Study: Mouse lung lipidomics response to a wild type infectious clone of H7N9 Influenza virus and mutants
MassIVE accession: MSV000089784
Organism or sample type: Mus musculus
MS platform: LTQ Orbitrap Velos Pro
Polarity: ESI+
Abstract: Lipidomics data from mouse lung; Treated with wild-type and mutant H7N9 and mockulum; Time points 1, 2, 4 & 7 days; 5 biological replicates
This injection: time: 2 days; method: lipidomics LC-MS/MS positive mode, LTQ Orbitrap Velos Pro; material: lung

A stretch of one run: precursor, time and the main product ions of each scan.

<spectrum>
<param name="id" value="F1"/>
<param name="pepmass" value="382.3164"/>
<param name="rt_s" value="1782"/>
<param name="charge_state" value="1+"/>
<ms2>
  <ion mz="103.0375" abundance="100"/>
  <ion mz="175.0461" abundance="61"/>
  <ion mz="222.2047" abundance="4"/>
  <ion mz="322.2206" abundance="7"/>
  <ion mz="323.2481" abundance="8"/>
  <ion mz="324.1731" abundance="4"/>
  <ion mz="337.2001" abundance="34"/>
  <ion mz="364.2360" abundance="29"/>
  <ion mz="365.3219" abundance="8"/>
  <ion mz="382.3156" abundance="13"/>
</ms2>
</spectrum>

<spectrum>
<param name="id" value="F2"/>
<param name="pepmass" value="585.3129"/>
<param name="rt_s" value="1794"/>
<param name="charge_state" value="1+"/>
<ms2>
  <ion mz="194.9730" abundance="100"/>
  <ion mz="372.1433" abundance="21"/>
  <ion mz="373.0392" abundance="21"/>
  <ion mz="374.0686" abundance="19"/>
  <ion mz="504.5127" abundance="12"/>
  <ion mz="521.4391" abundance="19"/>
  <ion mz="522.3066" abundance="36"/>
  <ion mz="525.2521" abundance="21"/>
  <ion mz="567.2250" abundance="68"/>
  <ion mz="568.4106" abundance="21"/>
</ms2>
</spectrum>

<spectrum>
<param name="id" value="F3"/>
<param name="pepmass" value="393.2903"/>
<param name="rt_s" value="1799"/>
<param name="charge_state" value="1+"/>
<ms2>
  <ion mz="113.1056" abundance="41"/>
  <ion mz="114.0708" abundance="24"/>
  <ion mz="148.9474" abundance="82"/>
  <ion mz="149.9559" abundance="84"/>
  <ion mz="150.9566" abundance="48"/>
  <ion mz="262.0308" abundance="20"/>
  <ion mz="263.1374" abundance="22"/>
  <ion mz="280.0960" abundance="80"/>
  <ion mz="281.1009" abundance="100"/>
  <ion mz="375.1987" abundance="27"/>
</ms2>
</spectrum>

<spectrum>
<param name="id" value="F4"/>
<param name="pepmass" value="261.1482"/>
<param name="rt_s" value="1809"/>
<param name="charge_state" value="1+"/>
<ms2>
  <ion mz="129.0495" abundance="25"/>
  <ion mz="149.0671" abundance="11"/>
  <ion mz="159.1563" abundance="13"/>
  <ion mz="187.1765" abundance="39"/>
  <ion mz="205.2076" abundance="13"/>
  <ion mz="217.1067" abundance="12"/>
  <ion mz="219.1080" abundance="31"/>
  <ion mz="243.1624" abundance="100"/>
  <ion mz="244.0812" abundance="19"/>
  <ion mz="252.2327" abundance="12"/>
</ms2>
</spectrum>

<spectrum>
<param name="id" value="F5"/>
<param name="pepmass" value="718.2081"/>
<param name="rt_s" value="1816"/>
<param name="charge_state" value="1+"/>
<ms2>
  <ion mz="183.9987" abundance="100"/>
  <ion mz="478.3377" abundance="14"/>
  <ion mz="533.4590" abundance="14"/>
  <ion mz="575.5663" abundance="16"/>
  <ion mz="577.5383" abundance="17"/>
  <ion mz="620.6484" abundance="41"/>
  <ion mz="635.5187" abundance="27"/>
  <ion mz="636.5823" abundance="27"/>
  <ion mz="655.3068" abundance="45"/>
  <ion mz="700.5337" abundance="64"/>
</ms2>
</spectrum>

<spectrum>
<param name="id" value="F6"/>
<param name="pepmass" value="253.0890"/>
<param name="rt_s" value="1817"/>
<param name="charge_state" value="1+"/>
<ms2>
  <ion mz="111.0696" abundance="6"/>
  <ion mz="169.0000" abundance="8"/>
  <ion mz="193.0864" abundance="22"/>
  <ion mz="194.9670" abundance="61"/>
  <ion mz="197.1443" abundance="8"/>
  <ion mz="207.1541" abundance="13"/>
  <ion mz="210.9884" abundance="54"/>
  <ion mz="217.1009" abundance="23"/>
  <ion mz="235.1047" abundance="100"/>
  <ion mz="235.8959" abundance="9"/>
</ms2>
</spectrum>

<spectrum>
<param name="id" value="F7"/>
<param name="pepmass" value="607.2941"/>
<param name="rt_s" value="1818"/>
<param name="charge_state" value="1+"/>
<ms2>
  <ion mz="216.9430" abundance="15"/>
  <ion mz="323.2027" abundance="23"/>
  <ion mz="413.2927" abundance="100"/>
  <ion mz="589.4989" abundance="6"/>
</ms2>
</spectrum>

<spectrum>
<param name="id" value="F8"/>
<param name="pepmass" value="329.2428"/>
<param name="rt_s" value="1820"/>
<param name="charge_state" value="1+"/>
<ms2>
  <ion mz="137.0851" abundance="8"/>
  <ion mz="175.0001" abundance="14"/>
  <ion mz="176.9702" abundance="6"/>
  <ion mz="197.0722" abundance="6"/>
  <ion mz="250.9581" abundance="52"/>
  <ion mz="252.9616" abundance="100"/>
  <ion mz="268.3092" abundance="19"/>
  <ion mz="284.2904" abundance="11"/>
  <ion mz="311.2048" abundance="44"/>
  <ion mz="312.1230" abundance="9"/>
</ms2>
</spectrum>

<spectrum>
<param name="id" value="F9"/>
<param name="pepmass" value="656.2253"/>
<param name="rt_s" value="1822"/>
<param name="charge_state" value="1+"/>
<ms2>
  <ion mz="206.9808" abundance="8"/>
  <ion mz="223.0493" abundance="24"/>
  <ion mz="297.1025" abundance="7"/>
  <ion mz="355.0346" abundance="32"/>
  <ion mz="371.0984" abundance="100"/>
  <ion mz="371.9530" abundance="4"/>
  <ion mz="429.1994" abundance="5"/>
  <ion mz="445.1034" abundance="38"/>
  <ion mz="593.1073" abundance="34"/>
  <ion mz="611.2266" abundance="3"/>
</ms2>
</spectrum>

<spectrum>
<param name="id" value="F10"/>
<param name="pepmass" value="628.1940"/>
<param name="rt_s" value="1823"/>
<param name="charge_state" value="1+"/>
<ms2>
  <ion mz="223.0307" abundance="12"/>
  <ion mz="341.2645" abundance="100"/>
  <ion mz="342.3143" abundance="53"/>
  <ion mz="371.1426" abundance="39"/>
  <ion mz="433.2194" abundance="19"/>
  <ion mz="547.4781" abundance="12"/>
  <ion mz="565.4078" abundance="19"/>
  <ion mz="583.4584" abundance="15"/>
  <ion mz="610.4725" abundance="29"/>
  <ion mz="611.4323" abundance="21"/>
</ms2>
</spectrum>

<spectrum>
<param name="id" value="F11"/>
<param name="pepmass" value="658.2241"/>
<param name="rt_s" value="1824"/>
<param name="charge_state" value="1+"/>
<ms2>
  <ion mz="223.0250" abundance="27"/>
  <ion mz="355.1850" abundance="17"/>
  <ion mz="356.0676" abundance="17"/>
  <ion mz="357.0627" abundance="37"/>
  <ion mz="371.1053" abundance="59"/>
  <ion mz="372.0966" abundance="42"/>
  <ion mz="373.1058" abundance="100"/>
  <ion mz="447.1154" abundance="54"/>
  <ion mz="594.5798" abundance="17"/>
  <ion mz="595.2136" abundance="72"/>
</ms2>
</spectrum>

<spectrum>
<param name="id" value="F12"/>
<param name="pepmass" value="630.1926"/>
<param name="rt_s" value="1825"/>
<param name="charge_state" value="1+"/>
<ms2>
  <ion mz="342.3102" abundance="43"/>
  <ion mz="343.3278" abundance="30"/>
  <ion mz="345.3443" abundance="42"/>
  <ion mz="373.0883" abundance="30"/>
  <ion mz="549.5315" abundance="32"/>
  <ion mz="567.3923" abundance="53"/>
  <ion mz="585.4341" abundance="32"/>
  <ion mz="611.5079" abundance="48"/>
  <ion mz="612.4918" abundance="100"/>
  <ion mz="613.3730" abundance="36"/>
</ms2>
</spectrum>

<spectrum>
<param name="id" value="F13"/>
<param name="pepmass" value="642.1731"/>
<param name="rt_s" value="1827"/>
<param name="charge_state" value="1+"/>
<ms2>
  <ion mz="430.9142" abundance="3"/>
  <ion mz="505.2374" abundance="5"/>
  <ion mz="543.4454" abundance="3"/>
  <ion mz="561.6055" abundance="3"/>
  <ion mz="562.9357" abundance="4"/>
  <ion mz="579.1299" abundance="100"/>
  <ion mz="584.3491" abundance="4"/>
  <ion mz="596.9910" abundance="31"/>
  <ion mz="623.6937" abundance="5"/>
  <ion mz="624.5035" abundance="8"/>
</ms2>
</spectrum>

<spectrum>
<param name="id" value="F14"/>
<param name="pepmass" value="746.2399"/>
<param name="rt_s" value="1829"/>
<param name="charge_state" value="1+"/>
<ms2>
  <ion mz="184.0663" abundance="10"/>
  <ion mz="236.9891" abundance="71"/>
  <ion mz="311.0277" abundance="12"/>
  <ion mz="355.0152" abundance="100"/>
  <ion mz="371.0687" abundance="93"/>
  <ion mz="386.9467" abundance="12"/>
  <ion mz="429.0518" abundance="21"/>
  <ion mz="651.0707" abundance="16"/>
  <ion mz="683.1183" abundance="34"/>
  <ion mz="728.5714" abundance="9"/>
</ms2>
</spectrum>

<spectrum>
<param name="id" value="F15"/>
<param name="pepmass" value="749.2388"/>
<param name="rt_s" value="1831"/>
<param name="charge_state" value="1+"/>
<ms2>
  <ion mz="183.9664" abundance="75"/>
  <ion mz="236.9659" abundance="69"/>
  <ion mz="355.0008" abundance="47"/>
  <ion mz="356.1052" abundance="56"/>
  <ion mz="356.9881" abundance="66"/>
  <ion mz="358.0584" abundance="49"/>
  <ion mz="372.0721" abundance="59"/>
  <ion mz="373.0538" abundance="75"/>
  <ion mz="686.0144" abundance="91"/>
  <ion mz="731.5713" abundance="100"/>
</ms2>
</spectrum>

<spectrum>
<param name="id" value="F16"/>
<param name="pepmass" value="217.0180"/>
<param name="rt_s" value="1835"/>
<ms2>
  <ion mz="155.0731" abundance="44"/>
  <ion mz="157.1023" abundance="81"/>
  <ion mz="158.1410" abundance="13"/>
  <ion mz="159.1924" abundance="19"/>
  <ion mz="173.0906" abundance="71"/>
  <ion mz="175.8842" abundance="85"/>
  <ion mz="185.1735" abundance="15"/>
  <ion mz="194.1687" abundance="9"/>
  <ion mz="199.1326" abundance="100"/>
  <ion mz="200.1735" abundance="17"/>
</ms2>
</spectrum>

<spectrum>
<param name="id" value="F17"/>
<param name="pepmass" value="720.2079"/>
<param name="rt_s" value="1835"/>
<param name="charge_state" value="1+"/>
<ms2>
  <ion mz="107.9673" abundance="3"/>
  <ion mz="184.0732" abundance="100"/>
  <ion mz="185.0770" abundance="3"/>
  <ion mz="329.2429" abundance="27"/>
</ms2>
</spectrum>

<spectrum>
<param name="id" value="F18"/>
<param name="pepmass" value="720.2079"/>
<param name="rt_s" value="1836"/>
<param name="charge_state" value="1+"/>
<ms2>
  <ion mz="184.0916" abundance="97"/>
  <ion mz="414.2419" abundance="16"/>
  <ion mz="577.5520" abundance="33"/>
  <ion mz="634.6919" abundance="12"/>
  <ion mz="635.4901" abundance="100"/>
  <ion mz="647.4841" abundance="10"/>
  <ion mz="657.6095" abundance="7"/>
  <ion mz="662.3066" abundance="10"/>
  <ion mz="701.4961" abundance="16"/>
  <ion mz="702.5459" abundance="41"/>
</ms2>
</spectrum>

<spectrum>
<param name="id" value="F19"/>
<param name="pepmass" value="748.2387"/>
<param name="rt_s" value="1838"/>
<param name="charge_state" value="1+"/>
<ms2>
  <ion mz="124.9375" abundance="2"/>
  <ion mz="184.0733" abundance="100"/>
  <ion mz="463.2189" abundance="13"/>
  <ion mz="464.2226" abundance="2"/>
  <ion mz="465.2367" abundance="5"/>
</ms2>
</spectrum>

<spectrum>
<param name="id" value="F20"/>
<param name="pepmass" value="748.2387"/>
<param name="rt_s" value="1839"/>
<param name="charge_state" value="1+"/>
<ms2>
  <ion mz="183.9915" abundance="60"/>
  <ion mz="237.1093" abundance="73"/>
  <ion mz="238.0463" abundance="26"/>
  <ion mz="355.0251" abundance="64"/>
  <ion mz="356.0493" abundance="32"/>
  <ion mz="357.0081" abundance="43"/>
  <ion mz="371.0982" abundance="53"/>
  <ion mz="373.0745" abundance="57"/>
  <ion mz="685.1854" abundance="71"/>
  <ion mz="730.5669" abundance="100"/>
</ms2>
</spectrum>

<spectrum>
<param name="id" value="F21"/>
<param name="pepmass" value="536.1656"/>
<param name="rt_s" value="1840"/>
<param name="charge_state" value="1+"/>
<ms2>
  <ion mz="149.0449" abundance="59"/>
  <ion mz="167.0554" abundance="11"/>
  <ion mz="221.0842" abundance="14"/>
  <ion mz="223.0634" abundance="13"/>
  <ion mz="281.0512" abundance="85"/>
  <ion mz="299.0619" abundance="100"/>
  <ion mz="341.0180" abundance="11"/>
  <ion mz="344.9763" abundance="25"/>
  <ion mz="359.0285" abundance="16"/>
  <ion mz="415.0366" abundance="46"/>
</ms2>
</spectrum>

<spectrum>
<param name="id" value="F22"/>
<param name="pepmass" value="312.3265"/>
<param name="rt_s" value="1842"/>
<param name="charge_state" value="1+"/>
<ms2>
  <ion mz="183.0668" abundance="10"/>
  <ion mz="226.9856" abundance="8"/>
  <ion mz="253.2132" abundance="9"/>
  <ion mz="266.9766" abundance="37"/>
  <ion mz="270.1896" abundance="8"/>
  <ion mz="271.1913" abundance="8"/>
  <ion mz="276.2890" abundance="8"/>
  <ion mz="284.2967" abundance="7"/>
  <ion mz="294.2004" abundance="100"/>
  <ion mz="295.2157" abundance="26"/>
</ms2>
</spectrum>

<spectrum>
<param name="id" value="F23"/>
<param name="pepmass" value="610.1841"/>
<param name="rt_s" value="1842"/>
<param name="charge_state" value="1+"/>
<ms2>
  <ion mz="149.0448" abundance="44"/>
  <ion mz="221.0842" abundance="56"/>
  <ion mz="239.0946" abundance="26"/>
  <ion mz="266.9986" abundance="17"/>
  <ion mz="281.0511" abundance="36"/>
  <ion mz="285.0096" abundance="100"/>
  <ion mz="299.0616" abundance="40"/>
  <ion mz="355.0697" abundance="97"/>
  <ion mz="400.9846" abundance="29"/>
  <ion mz="418.9952" abundance="16"/>
</ms2>
</spectrum>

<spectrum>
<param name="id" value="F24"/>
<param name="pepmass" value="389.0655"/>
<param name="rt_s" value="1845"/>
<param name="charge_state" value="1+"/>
<ms2>
  <ion mz="279.1823" abundance="23"/>
  <ion mz="326.0957" abundance="38"/>
  <ion mz="329.0693" abundance="22"/>
  <ion mz="331.1790" abundance="12"/>
  <ion mz="333.2285" abundance="14"/>
  <ion mz="344.2486" abundance="25"/>
  <ion mz="353.1471" abundance="17"/>
  <ion mz="370.2979" abundance="23"/>
  <ion mz="371.2444" abundance="100"/>
  <ion mz="372.2255" abundance="29"/>
</ms2>
</spectrum>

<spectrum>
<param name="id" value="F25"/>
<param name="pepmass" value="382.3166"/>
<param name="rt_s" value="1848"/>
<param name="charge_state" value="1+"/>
<ms2>
  <ion mz="103.0152" abundance="100"/>
  <ion mz="175.0152" abundance="65"/>
  <ion mz="322.1778" abundance="5"/>
  <ion mz="323.2050" abundance="26"/>
  <ion mz="324.2275" abundance="4"/>
  <ion mz="337.1472" abundance="40"/>
  <ion mz="341.2573" abundance="14"/>
  <ion mz="347.2588" abundance="5"/>
  <ion mz="364.2587" abundance="30"/>
  <ion mz="365.2909" abundance="5"/>
</ms2>
</spectrum>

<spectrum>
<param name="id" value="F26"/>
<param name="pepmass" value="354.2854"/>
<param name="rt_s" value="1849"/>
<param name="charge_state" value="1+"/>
<ms2>
  <ion mz="103.0142" abundance="100"/>
  <ion mz="175.0233" abundance="74"/>
  <ion mz="266.9759" abundance="12"/>
  <ion mz="309.1768" abundance="5"/>
  <ion mz="336.2468" abundance="10"/>
  <ion mz="337.1875" abundance="37"/>
</ms2>
</spectrum>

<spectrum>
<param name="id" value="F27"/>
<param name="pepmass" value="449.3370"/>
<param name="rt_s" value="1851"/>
<ms2>
  <ion mz="291.1220" abundance="14"/>
  <ion mz="361.3297" abundance="11"/>
  <ion mz="389.3211" abundance="26"/>
  <ion mz="391.3036" abundance="14"/>
  <ion mz="403.1378" abundance="13"/>
  <ion mz="404.2117" abundance="60"/>
  <ion mz="417.4284" abundance="10"/>
  <ion mz="431.3363" abundance="100"/>
  <ion mz="432.3757" abundance="35"/>
  <ion mz="433.1309" abundance="35"/>
</ms2>
</spectrum>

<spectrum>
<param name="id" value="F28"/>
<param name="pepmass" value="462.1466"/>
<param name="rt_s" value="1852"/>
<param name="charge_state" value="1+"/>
<ms2>
  <ion mz="342.1222" abundance="3"/>
  <ion mz="381.2734" abundance="4"/>
  <ion mz="399.2683" abundance="7"/>
  <ion mz="402.2946" abundance="3"/>
  <ion mz="417.2717" abundance="11"/>
  <ion mz="443.5142" abundance="7"/>
  <ion mz="444.4610" abundance="14"/>
  <ion mz="445.1684" abundance="100"/>
  <ion mz="445.9964" abundance="3"/>
</ms2>
</spectrum>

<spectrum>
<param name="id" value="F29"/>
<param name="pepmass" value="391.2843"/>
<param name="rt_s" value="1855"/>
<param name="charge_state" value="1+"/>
<ms2>
  <ion mz="71.0914" abundance="14"/>
  <ion mz="113.0857" abundance="36"/>
  <ion mz="148.9550" abundance="100"/>
  <ion mz="166.9814" abundance="21"/>
  <ion mz="233.0128" abundance="4"/>
  <ion mz="260.2343" abundance="4"/>
  <ion mz="261.0644" abundance="19"/>
  <ion mz="279.0709" abundance="100"/>
  <ion mz="289.1551" abundance="3"/>
  <ion mz="373.3267" abundance="4"/>
</ms2>
</spectrum>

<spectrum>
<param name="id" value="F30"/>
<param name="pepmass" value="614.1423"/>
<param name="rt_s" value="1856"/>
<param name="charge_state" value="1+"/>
<ms2>
  <ion mz="356.1540" abundance="5"/>
  <ion mz="357.1706" abundance="14"/>
  <ion mz="358.0471" abundance="4"/>
  <ion mz="359.1119" abundance="8"/>
  <ion mz="505.1609" abundance="7"/>
  <ion mz="551.4728" abundance="6"/>
  <ion mz="554.4493" abundance="5"/>
  <ion mz="579.1094" abundance="100"/>
  <ion mz="596.6052" abundance="26"/>
  <ion mz="597.2477" abundance="57"/>
</ms2>
</spectrum>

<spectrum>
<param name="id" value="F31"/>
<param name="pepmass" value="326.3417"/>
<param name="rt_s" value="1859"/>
<ms2>
  <ion mz="163.1312" abundance="7"/>
  <ion mz="175.0268" abundance="7"/>
  <ion mz="183.1473" abundance="6"/>
  <ion mz="250.9776" abundance="100"/>
  <ion mz="281.1583" abundance="17"/>
  <ion mz="284.2402" abundance="12"/>
  <ion mz="290.2826" abundance="9"/>
  <ion mz="291.2631" abundance="5"/>
  <ion mz="308.2979" abundance="51"/>
  <ion mz="309.1706" abundance="21"/>
</ms2>
</spectrum>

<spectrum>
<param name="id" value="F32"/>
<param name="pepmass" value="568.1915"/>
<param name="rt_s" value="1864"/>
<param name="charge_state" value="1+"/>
<ms2>
  <ion mz="371.0979" abundance="41"/>
  <ion mz="463.1345" abundance="3"/>
  <ion mz="505.4301" abundance="8"/>
  <ion mz="510.3544" abundance="3"/>
  <ion mz="519.1352" abundance="100"/>
  <ion mz="523.4073" abundance="11"/>
  <ion mz="550.3823" abundance="7"/>
  <ion mz="551.4011" abundance="4"/>
</ms2>
</spectrum>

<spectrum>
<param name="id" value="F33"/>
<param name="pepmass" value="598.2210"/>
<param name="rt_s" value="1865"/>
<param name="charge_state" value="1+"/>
<ms2>
  <ion mz="357.0519" abundance="2"/>
  <ion mz="371.0820" abundance="11"/>
  <ion mz="372.0817" abundance="8"/>
  <ion mz="373.0688" abundance="30"/>
  <ion mz="505.0759" abundance="7"/>
  <ion mz="520.2548" abundance="10"/>
  <ion mz="521.1237" abundance="100"/>
  <ion mz="521.9805" abundance="2"/>
</ms2>
</spectrum>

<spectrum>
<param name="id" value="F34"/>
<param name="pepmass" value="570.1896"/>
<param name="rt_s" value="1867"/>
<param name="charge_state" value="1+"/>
<ms2>
  <ion mz="371.0940" abundance="11"/>
  <ion mz="372.0784" abundance="5"/>
  <ion mz="373.0255" abundance="21"/>
  <ion mz="385.2401" abundance="4"/>
  <ion mz="507.4937" abundance="5"/>
  <ion mz="520.2291" abundance="5"/>
  <ion mz="521.1235" abundance="100"/>
  <ion mz="525.3214" abundance="4"/>
  <ion mz="552.4149" abundance="10"/>
  <ion mz="553.4064" abundance="7"/>
</ms2>
</spectrum>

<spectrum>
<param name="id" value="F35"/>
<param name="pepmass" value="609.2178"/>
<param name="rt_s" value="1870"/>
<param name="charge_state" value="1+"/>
<ms2>
  <ion mz="195.0890" abundance="14"/>
  <ion mz="355.1406" abundance="19"/>
  <ion mz="545.5664" abundance="18"/>
  <ion mz="546.4996" abundance="17"/>
  <ion mz="549.5484" abundance="24"/>
  <ion mz="563.8580" abundance="26"/>
  <ion mz="564.8883" abundance="23"/>
  <ion mz="573.5047" abundance="14"/>
  <ion mz="590.5750" abundance="64"/>
  <ion mz="591.5150" abundance="100"/>
</ms2>
</spectrum>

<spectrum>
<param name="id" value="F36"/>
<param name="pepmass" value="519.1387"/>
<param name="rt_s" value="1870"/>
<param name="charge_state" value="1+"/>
<ms2>
  <ion mz="149.0448" abundance="70"/>
  <ion mz="167.0552" abundance="14"/>
  <ion mz="221.0840" abundance="12"/>
  <ion mz="223.0627" abundance="10"/>
  <ion mz="281.0512" abundance="85"/>
  <ion mz="299.0619" abundance="100"/>
  <ion mz="326.9644" abundance="9"/>
  <ion mz="344.9761" abundance="35"/>
  <ion mz="359.0291" abundance="16"/>
  <ion mz="415.0373" abundance="26"/>
</ms2>
</spectrum>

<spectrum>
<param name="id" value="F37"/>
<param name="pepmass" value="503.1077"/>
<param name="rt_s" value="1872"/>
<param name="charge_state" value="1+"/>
<ms2>
  <ion mz="149.0449" abundance="100"/>
  <ion mz="167.0553" abundance="21"/>
  <ion mz="221.0843" abundance="20"/>
  <ion mz="281.0512" abundance="61"/>
  <ion mz="299.0618" abundance="71"/>
  <ion mz="326.9657" abundance="14"/>
  <ion mz="341.0179" abundance="14"/>
  <ion mz="344.9763" abundance="44"/>
  <ion mz="359.0284" abundance="20"/>
  <ion mz="415.0367" abundance="39"/>
</ms2>
</spectrum>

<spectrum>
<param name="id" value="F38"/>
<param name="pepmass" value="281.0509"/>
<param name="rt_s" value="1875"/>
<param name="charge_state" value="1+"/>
<ms2>
  <ion mz="104.9367" abundance="7"/>
  <ion mz="207.1936" abundance="8"/>
  <ion mz="223.1128" abundance="10"/>
  <ion mz="235.2718" abundance="15"/>
  <ion mz="238.9848" abundance="8"/>
  <ion mz="245.1696" abundance="17"/>
  <ion mz="253.0194" abundance="9"/>
  <ion mz="262.1974" abundance="11"/>
  <ion mz="263.2047" abundance="100"/>
  <ion mz="264.2479" abundance="11"/>
</ms2>
</spectrum>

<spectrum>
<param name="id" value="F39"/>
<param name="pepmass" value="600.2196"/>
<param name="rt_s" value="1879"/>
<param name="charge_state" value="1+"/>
<ms2>
  <ion mz="371.1635" abundance="2"/>
  <ion mz="372.2836" abundance="5"/>
  <ion mz="373.1443" abundance="17"/>
  <ion mz="374.1217" abundance="11"/>
  <ion mz="375.1166" abundance="21"/>
  <ion mz="507.1992" abundance="9"/>
  <ion mz="522.1832" abundance="14"/>
  <ion mz="523.1539" abundance="100"/>
  <ion mz="537.2622" abundance="3"/>
  <ion mz="582.4944" abundance="3"/>
</ms2>
</spectrum>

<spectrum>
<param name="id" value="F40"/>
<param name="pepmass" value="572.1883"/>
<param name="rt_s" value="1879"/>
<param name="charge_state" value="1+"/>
<ms2>
  <ion mz="372.0080" abundance="2"/>
  <ion mz="373.0742" abundance="15"/>
  <ion mz="374.1508" abundance="5"/>
  <ion mz="375.0508" abundance="11"/>
  <ion mz="509.4103" abundance="5"/>
  <ion mz="523.1073" abundance="100"/>
  <ion mz="554.4825" abundance="13"/>
  <ion mz="555.5057" abundance="4"/>
</ms2>
</spectrum>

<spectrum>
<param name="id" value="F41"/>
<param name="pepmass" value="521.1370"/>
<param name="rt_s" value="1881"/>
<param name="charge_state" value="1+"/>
<ms2>
  <ion mz="281.0531" abundance="24"/>
  <ion mz="282.0394" abundance="11"/>
  <ion mz="283.0306" abundance="31"/>
  <ion mz="502.4496" abundance="4"/>
  <ion mz="503.4403" abundance="5"/>
  <ion mz="504.4323" abundance="7"/>
  <ion mz="505.1440" abundance="100"/>
</ms2>
</spectrum>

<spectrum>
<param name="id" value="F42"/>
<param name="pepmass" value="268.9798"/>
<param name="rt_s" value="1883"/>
<ms2>
  <ion mz="93.1174" abundance="7"/>
  <ion mz="109.0231" abundance="7"/>
  <ion mz="123.1406" abundance="8"/>
  <ion mz="175.1557" abundance="10"/>
  <ion mz="187.0689" abundance="11"/>
  <ion mz="189.1695" abundance="7"/>
  <ion mz="199.1530" abundance="7"/>
  <ion mz="213.2092" abundance="14"/>
  <ion mz="233.1924" abundance="23"/>
  <ion mz="251.1666" abundance="100"/>
</ms2>
</spectrum>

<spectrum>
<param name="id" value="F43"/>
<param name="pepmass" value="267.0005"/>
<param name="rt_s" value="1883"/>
<ms2>
  <ion mz="98.9842" abundance="1"/>
  <ion mz="123.0800" abundance="1"/>
  <ion mz="169.0866" abundance="2"/>
  <ion mz="239.2021" abundance="1"/>
  <ion mz="249.1840" abundance="1"/>
  <ion mz="250.9690" abundance="1"/>
  <ion mz="251.9731" abundance="1"/>
  <ion mz="266.9994" abundance="100"/>
</ms2>
</spectrum>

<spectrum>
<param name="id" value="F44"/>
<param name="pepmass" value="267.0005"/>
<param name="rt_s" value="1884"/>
<ms2>
  <ion mz="123.1344" abundance="13"/>
  <ion mz="155.0934" abundance="11"/>
  <ion mz="169.1610" abundance="21"/>
  <ion mz="209.2077" abundance="12"/>
  <ion mz="211.0437" abundance="17"/>
  <ion mz="221.1377" abundance="12"/>
  <ion mz="225.1211" abundance="8"/>
  <ion mz="231.1100" abundance="16"/>
  <ion mz="248.3066" abundance="8"/>
  <ion mz="249.1495" abundance="100"/>
</ms2>
</spectrum>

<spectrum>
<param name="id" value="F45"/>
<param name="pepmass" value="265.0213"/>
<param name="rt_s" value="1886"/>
<ms2>
  <ion mz="148.9819" abundance="16"/>
  <ion mz="153.1476" abundance="10"/>
  <ion mz="177.1377" abundance="8"/>
  <ion mz="205.2101" abundance="8"/>
  <ion mz="207.2113" abundance="11"/>
  <ion mz="219.1501" abundance="8"/>
  <ion mz="229.2511" abundance="10"/>
  <ion mz="237.2190" abundance="8"/>
  <ion mz="246.2470" abundance="11"/>
  <ion mz="247.2018" abundance="100"/>
</ms2>
</spectrum>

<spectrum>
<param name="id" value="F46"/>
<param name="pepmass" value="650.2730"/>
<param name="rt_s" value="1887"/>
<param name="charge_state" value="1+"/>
<ms2>
  <ion mz="371.1726" abundance="10"/>
  <ion mz="477.2290" abundance="22"/>
  <ion mz="519.1922" abundance="41"/>
  <ion mz="552.3932" abundance="12"/>
  <ion mz="587.3538" abundance="17"/>
  <ion mz="603.5847" abundance="10"/>
  <ion mz="605.3619" abundance="35"/>
  <ion mz="614.4739" abundance="11"/>
  <ion mz="632.5100" abundance="100"/>
  <ion mz="633.4866" abundance="19"/>
</ms2>
</spectrum>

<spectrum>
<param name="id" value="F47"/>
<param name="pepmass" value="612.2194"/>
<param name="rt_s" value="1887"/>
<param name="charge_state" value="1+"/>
<ms2>
  <ion mz="149.0447" abundance="61"/>
  <ion mz="221.0841" abundance="64"/>
  <ion mz="223.0802" abundance="33"/>
  <ion mz="285.0096" abundance="100"/>
  <ion mz="286.0092" abundance="39"/>
  <ion mz="287.0067" abundance="62"/>
  <ion mz="355.0694" abundance="64"/>
  <ion mz="356.0715" abundance="37"/>
  <ion mz="357.0679" abundance="94"/>
  <ion mz="402.9815" abundance="42"/>
</ms2>
</spectrum>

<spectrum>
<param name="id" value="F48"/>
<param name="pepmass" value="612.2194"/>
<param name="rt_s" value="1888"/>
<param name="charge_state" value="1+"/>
<ms2>
  <ion mz="282.9991" abundance="6"/>
  <ion mz="355.0452" abundance="51"/>
  <ion mz="356.0114" abundance="34"/>
  <ion mz="357.0316" abundance="100"/>
  <ion mz="373.1021" abundance="5"/>
  <ion mz="507.2219" abundance="10"/>
  <ion mz="535.2536" abundance="5"/>
  <ion mz="579.2286" abundance="11"/>
  <ion mz="594.5068" abundance="8"/>
  <ion mz="595.2775" abundance="10"/>
</ms2>
</spectrum>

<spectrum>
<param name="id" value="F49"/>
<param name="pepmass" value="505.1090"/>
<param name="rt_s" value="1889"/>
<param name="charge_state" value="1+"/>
<ms2>
  <ion mz="149.0449" abundance="100"/>
  <ion mz="151.0416" abundance="27"/>
  <ion mz="167.0554" abundance="21"/>
  <ion mz="281.0514" abundance="32"/>
  <ion mz="283.0485" abundance="35"/>
  <ion mz="299.0619" abundance="42"/>
  <ion mz="301.0588" abundance="47"/>
  <ion mz="346.9743" abundance="42"/>
  <ion mz="361.0262" abundance="17"/>
  <ion mz="417.0352" abundance="41"/>
</ms2>
</spectrum>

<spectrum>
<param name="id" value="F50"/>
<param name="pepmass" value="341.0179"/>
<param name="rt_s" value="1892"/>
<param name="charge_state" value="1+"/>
<ms2>
  <ion mz="267.1605" abundance="27"/>
  <ion mz="281.2759" abundance="50"/>
  <ion mz="285.3024" abundance="38"/>
  <ion mz="296.2160" abundance="30"/>
  <ion mz="299.2002" abundance="44"/>
  <ion mz="322.3204" abundance="49"/>
  <ion mz="323.2044" abundance="100"/>
  <ion mz="324.2366" abundance="28"/>
  <ion mz="325.0005" abundance="88"/>
  <ion mz="326.0071" abundance="38"/>
</ms2>
</spectrum>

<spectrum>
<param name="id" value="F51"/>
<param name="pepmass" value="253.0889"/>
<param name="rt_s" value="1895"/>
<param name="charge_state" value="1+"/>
<ms2>
  <ion mz="123.1487" abundance="8"/>
  <ion mz="137.1377" abundance="7"/>
  <ion mz="169.0581" abundance="10"/>
  <ion mz="193.1014" abundance="18"/>
  <ion mz="194.9864" abundance="56"/>
  <ion mz="197.1681" abundance="12"/>
  <ion mz="210.9616" abundance="100"/>
  <ion mz="217.1341" abundance="20"/>
  <ion mz="225.1699" abundance="6"/>
  <ion mz="235.1599" abundance="97"/>
</ms2>
</spectrum>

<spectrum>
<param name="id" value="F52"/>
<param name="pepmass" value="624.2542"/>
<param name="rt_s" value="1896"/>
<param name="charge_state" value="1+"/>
<ms2>
  <ion mz="369.1940" abundance="33"/>
  <ion mz="439.3413" abundance="71"/>
  <ion mz="459.2032" abundance="17"/>
  <ion mz="519.2534" abundance="21"/>
  <ion mz="533.2501" abundance="17"/>
  <ion mz="561.5275" abundance="28"/>
  <ion mz="579.5514" abundance="27"/>
  <ion mz="605.5316" abundance="20"/>
  <ion mz="606.4965" abundance="100"/>
  <ion mz="607.3505" abundance="53"/>
</ms2>
</spectrum>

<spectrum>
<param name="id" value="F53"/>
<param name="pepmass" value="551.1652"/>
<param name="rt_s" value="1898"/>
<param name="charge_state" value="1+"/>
<ms2>
  <ion mz="221.1362" abundance="17"/>
  <ion mz="401.0384" abundance="27"/>
  <ion mz="409.4713" abundance="100"/>
  <ion mz="463.0923" abundance="19"/>
  <ion mz="491.5061" abundance="22"/>
  <ion mz="505.7942" abundance="24"/>
  <ion mz="515.4663" abundance="21"/>
  <ion mz="532.5490" abundance="62"/>
  <ion mz="533.4843" abundance="93"/>
  <ion mz="534.2659" abundance="46"/>
</ms2>
</spectrum>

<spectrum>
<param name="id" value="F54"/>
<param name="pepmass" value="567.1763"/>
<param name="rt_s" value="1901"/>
<ms2>
  <ion mz="184.0572" abundance="17"/>
  <ion mz="224.1427" abundance="11"/>
  <ion mz="281.0856" abundance="15"/>
  <ion mz="282.0826" abundance="16"/>
  <ion mz="504.4484" abundance="13"/>
  <ion mz="509.4323" abundance="11"/>
  <ion mz="521.1635" abundance="44"/>
  <ion mz="522.1390" abundance="100"/>
  <ion mz="548.5167" abundance="59"/>
  <ion mz="549.3971" abundance="87"/>
</ms2>
</spectrum>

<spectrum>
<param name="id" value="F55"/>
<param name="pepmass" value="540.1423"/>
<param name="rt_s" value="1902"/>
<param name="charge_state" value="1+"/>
<ms2>
  <ion mz="283.0768" abundance="5"/>
  <ion mz="285.0388" abundance="4"/>
  <ion mz="459.4838" abundance="6"/>
  <ion mz="477.3508" abundance="36"/>
  <ion mz="482.1798" abundance="8"/>
  <ion mz="494.3588" abundance="5"/>
  <ion mz="495.4015" abundance="17"/>
  <ion mz="507.2428" abundance="10"/>
  <ion mz="521.9460" abundance="20"/>
  <ion mz="523.1299" abundance="100"/>
</ms2>
</spectrum>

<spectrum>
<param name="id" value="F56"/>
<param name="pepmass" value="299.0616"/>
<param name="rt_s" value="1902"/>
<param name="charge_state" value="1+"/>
<ms2>
  <ion mz="95.0848" abundance="92"/>
  <ion mz="109.1012" abundance="77"/>
  <ion mz="188.8281" abundance="51"/>
  <ion mz="214.0066" abundance="64"/>
  <ion mz="217.1089" abundance="62"/>
  <ion mz="240.1229" abundance="49"/>
  <ion mz="271.0796" abundance="57"/>
  <ion mz="280.2660" abundance="100"/>
  <ion mz="281.1911" abundance="88"/>
  <ion mz="292.6797" abundance="50"/>
</ms2>
</spectrum>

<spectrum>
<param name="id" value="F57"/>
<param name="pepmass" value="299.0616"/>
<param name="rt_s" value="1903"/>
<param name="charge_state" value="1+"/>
<ms2>
  <ion mz="199.0399" abundance="21"/>
  <ion mz="236.0319" abundance="15"/>
  <ion mz="239.1364" abundance="38"/>
  <ion mz="241.1501" abundance="13"/>
  <ion mz="253.0884" abundance="37"/>
  <ion mz="254.1160" abundance="20"/>
  <ion mz="257.1561" abundance="35"/>
  <ion mz="267.2806" abundance="19"/>
  <ion mz="281.1769" abundance="100"/>
  <ion mz="283.0855" abundance="100"/>
</ms2>
</spectrum>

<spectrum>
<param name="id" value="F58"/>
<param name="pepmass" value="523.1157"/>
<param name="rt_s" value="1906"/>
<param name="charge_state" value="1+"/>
<ms2>
  <ion mz="223.0175" abundance="32"/>
  <ion mz="225.0540" abundance="28"/>
  <ion mz="281.0371" abundance="56"/>
  <ion mz="282.0897" abundance="32"/>
  <ion mz="283.0276" abundance="95"/>
  <ion mz="299.0240" abundance="43"/>
  <ion mz="301.0850" abundance="32"/>
  <ion mz="504.4339" abundance="31"/>
  <ion mz="505.2241" abundance="100"/>
  <ion mz="507.1732" abundance="45"/>
</ms2>
</spectrum>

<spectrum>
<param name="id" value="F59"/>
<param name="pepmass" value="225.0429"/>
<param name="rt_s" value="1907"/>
<ms2>
  <ion mz="151.1911" abundance="4"/>
  <ion mz="165.1180" abundance="4"/>
  <ion mz="179.0261" abundance="7"/>
  <ion mz="183.0602" abundance="19"/>
  <ion mz="189.1860" abundance="11"/>
  <ion mz="197.1534" abundance="5"/>
  <ion mz="207.1297" abundance="37"/>
  <ion mz="208.1304" abundance="6"/>
  <ion mz="209.0062" abundance="100"/>
  <ion mz="209.8754" abundance="4"/>
</ms2>
</spectrum>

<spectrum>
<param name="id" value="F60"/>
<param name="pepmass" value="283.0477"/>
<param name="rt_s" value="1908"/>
<ms2>
  <ion mz="104.9927" abundance="1"/>
  <ion mz="266.0209" abundance="1"/>
  <ion mz="267.0158" abundance="2"/>
  <ion mz="283.0486" abundance="100"/>
</ms2>
</spectrum>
